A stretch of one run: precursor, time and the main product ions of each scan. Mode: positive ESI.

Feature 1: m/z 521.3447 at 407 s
521.3441 = 100, 184.0719 = 72, 104.1033 = 6, 185.0787 = 5, 135.0048 = 4, 140.0720 = 3, 339.2525 = 3, 459.2643 = 3, 259.1083 = 3, 279.1190 = 3

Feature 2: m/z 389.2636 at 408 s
389.2615 = 100, 149.0242 = 16, 387.2646 = 5, 189.0853 = 4, 167.0813 = 4, 387.2192 = 4, 148.1239 = 4, 249.1116 = 3, 364.2048 = 3

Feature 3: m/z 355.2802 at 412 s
355.2800 = 100, 263.2354 = 21, 245.2150 = 19, 133.0690 = 10, 107.0812 = 9, 123.1108 = 9, 109.1002 = 8, 137.0633 = 8, 246.2211 = 7, 99.0731 = 7

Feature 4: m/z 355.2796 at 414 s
355.2779 = 100, 147.1184 = 11, 304.1761 = 9, 303.1761 = 8, 153.1157 = 8, 245.2294 = 6, 137.0661 = 6, 246.2194 = 6, 139.1176 = 6, 121.1000 = 5

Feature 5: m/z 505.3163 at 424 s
268.2054 = 100, 503.3435 = 54, 299.2006 = 52, 169.0422 = 50, 431.2152 = 50, 319.1121 = 48, 243.0958 = 47, 376.1538 = 44, 213.0574 = 41, 503.4289 = 41

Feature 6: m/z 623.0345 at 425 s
623.0325 = 100, 540.0056 = 97, 477.9892 = 40, 558.0176 = 35, 475.9880 = 25, 393.9675 = 25, 331.9566 = 23, 455.9845 = 22, 413.9730 = 16, 541.0052 = 14

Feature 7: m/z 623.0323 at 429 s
623.0284 = 100, 540.0086 = 95, 477.9913 = 42, 558.0164 = 39, 393.9673 = 26, 475.9921 = 24, 455.9846 = 22, 541.0026 = 15, 413.9765 = 13, 351.9616 = 13

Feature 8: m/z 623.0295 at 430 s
540.0024 = 100, 623.0327 = 96, 477.9857 = 43, 558.0175 = 41, 455.9836 = 27, 475.9935 = 27, 393.9671 = 26, 415.9743 = 22, 541.0167 = 17, 351.9616 = 14

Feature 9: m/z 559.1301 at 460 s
559.1274 = 100, 134.9989 = 13, 301.0549 = 9, 539.2394 = 9, 557.4073 = 7, 300.2914 = 7, 301.0272 = 7, 131.0854 = 7, 341.2293 = 6, 556.3837 = 6

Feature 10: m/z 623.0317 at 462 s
540.0068 = 100, 623.0330 = 74, 477.9838 = 43, 558.0145 = 31, 475.9975 = 26, 393.9654 = 24, 455.9795 = 24, 217.0325 = 22, 415.9666 = 20, 413.9771 = 19

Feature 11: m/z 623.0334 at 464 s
623.0331 = 100, 540.0054 = 89, 477.9887 = 45, 558.0136 = 27, 393.9745 = 25, 455.9891 = 23, 475.9953 = 18, 413.9741 = 15, 415.9712 = 13, 331.9560 = 13

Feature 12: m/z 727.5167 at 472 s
365.2646 = 100, 385.2338 = 58, 184.0738 = 36, 366.2670 = 25, 386.2384 = 18, 367.2622 = 5, 287.1232 = 5, 134.9994 = 4, 551.3143 = 4, 386.1965 = 4

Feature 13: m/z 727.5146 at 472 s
365.2633 = 100, 385.2305 = 47, 184.0736 = 33, 363.2758 = 19, 366.2624 = 18, 386.2391 = 15, 364.2867 = 11, 551.3250 = 5, 365.1521 = 5, 185.0765 = 3

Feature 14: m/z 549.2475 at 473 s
549.2512 = 100, 503.2521 = 16, 149.0074 = 9, 184.0670 = 9, 504.2477 = 8, 462.2336 = 8, 547.3334 = 8, 521.2618 = 7, 168.0786 = 7, 423.2557 = 7

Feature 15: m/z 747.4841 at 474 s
184.0753 = 100, 385.2343 = 49, 386.2339 = 19, 185.0753 = 7, 200.9524 = 6, 135.0092 = 5, 387.2463 = 5, 385.1482 = 4, 607.5461 = 4, 104.1074 = 4

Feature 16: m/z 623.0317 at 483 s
540.0027 = 100, 623.0334 = 92, 558.0131 = 39, 477.9876 = 31, 393.9715 = 23, 455.9913 = 20, 475.9952 = 17, 331.9476 = 15, 541.0077 = 13, 413.9767 = 13

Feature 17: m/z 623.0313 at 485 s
540.0079 = 100, 623.0328 = 67, 477.9879 = 38, 393.9729 = 34, 558.0225 = 32, 415.9770 = 26, 455.9871 = 22, 331.9547 = 19, 541.0096 = 19, 475.9929 = 18

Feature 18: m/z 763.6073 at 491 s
184.0727 = 100, 393.2936 = 43, 185.0771 = 13, 394.3015 = 9, 375.3246 = 9, 377.3040 = 7, 413.2679 = 6, 395.3134 = 3, 373.3014 = 3, 376.3296 = 2

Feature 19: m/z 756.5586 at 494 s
184.0734 = 100, 756.5568 = 37, 413.2647 = 15, 185.0759 = 8, 414.2735 = 7, 414.2462 = 5, 301.1265 = 4, 601.5137 = 4, 226.9486 = 3, 131.0847 = 3

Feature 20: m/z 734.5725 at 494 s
184.0731 = 100, 393.2916 = 22, 413.2633 = 20, 554.5177 = 20, 282.2765 = 19, 394.2903 = 14, 300.2889 = 11, 555.5129 = 11, 265.2457 = 11, 536.4971 = 10

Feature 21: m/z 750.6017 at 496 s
413.2634 = 100, 414.2667 = 27, 301.1386 = 12, 184.0738 = 7, 415.2678 = 4, 189.0122 = 2, 302.1451 = 2

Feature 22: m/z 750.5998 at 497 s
413.2638 = 100, 414.2671 = 31, 184.0721 = 12, 301.1420 = 8, 415.2628 = 3

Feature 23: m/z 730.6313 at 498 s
393.2966 = 100, 184.0728 = 23, 394.2969 = 17, 339.2985 = 5, 337.1026 = 5, 391.3159 = 4, 413.2474 = 4, 591.4838 = 3, 264.2718 = 3, 149.0230 = 3

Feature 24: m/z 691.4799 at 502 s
184.0728 = 100, 691.4813 = 27, 217.0322 = 8, 689.4205 = 7, 216.9229 = 6, 689.4775 = 6, 360.3257 = 5, 517.4438 = 5, 200.9304 = 4, 226.9537 = 4

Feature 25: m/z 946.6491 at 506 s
946.6479 = 100, 146.9791 = 24, 810.5997 = 17, 184.0740 = 16, 270.9700 = 15, 200.9530 = 11, 226.9485 = 11, 362.9250 = 10, 336.9246 = 9, 751.5201 = 9

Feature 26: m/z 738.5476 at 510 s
738.5488 = 100, 184.0759 = 4, 484.3223 = 2, 597.4849 = 2, 576.4868 = 1, 185.0747 = 1, 598.4899 = 1, 558.4818 = 1, 485.3360 = 1, 413.2760 = 1

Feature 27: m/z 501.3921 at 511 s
501.3857 = 100, 158.9652 = 21, 226.9478 = 16, 252.8828 = 13, 184.8880 = 13, 498.4994 = 11, 499.3973 = 10, 107.0886 = 8, 375.2448 = 6, 498.3998 = 5

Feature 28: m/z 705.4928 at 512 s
705.4869 = 100, 184.0666 = 12, 226.9534 = 9, 200.9514 = 5, 158.9669 = 4, 184.8955 = 4, 135.0037 = 3, 443.3104 = 2, 206.9164 = 2, 174.9525 = 2

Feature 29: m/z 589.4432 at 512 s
589.4436 = 100, 135.0032 = 7, 184.8929 = 7, 587.3580 = 5, 211.0574 = 4, 200.9485 = 3, 463.2932 = 3, 158.0661 = 3, 123.0850 = 3, 377.2034 = 3

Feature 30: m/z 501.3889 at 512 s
501.3885 = 100, 158.9638 = 22, 184.8895 = 19, 226.9537 = 14, 375.2318 = 11, 252.8745 = 9, 498.4999 = 6, 498.3962 = 5, 443.3138 = 5, 459.3095 = 5

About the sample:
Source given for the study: animalia
Acquired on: maXis
Preparation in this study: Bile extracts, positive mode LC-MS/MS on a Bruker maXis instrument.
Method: positive mode LC-MS/MS, maXis
Material: bile
Title: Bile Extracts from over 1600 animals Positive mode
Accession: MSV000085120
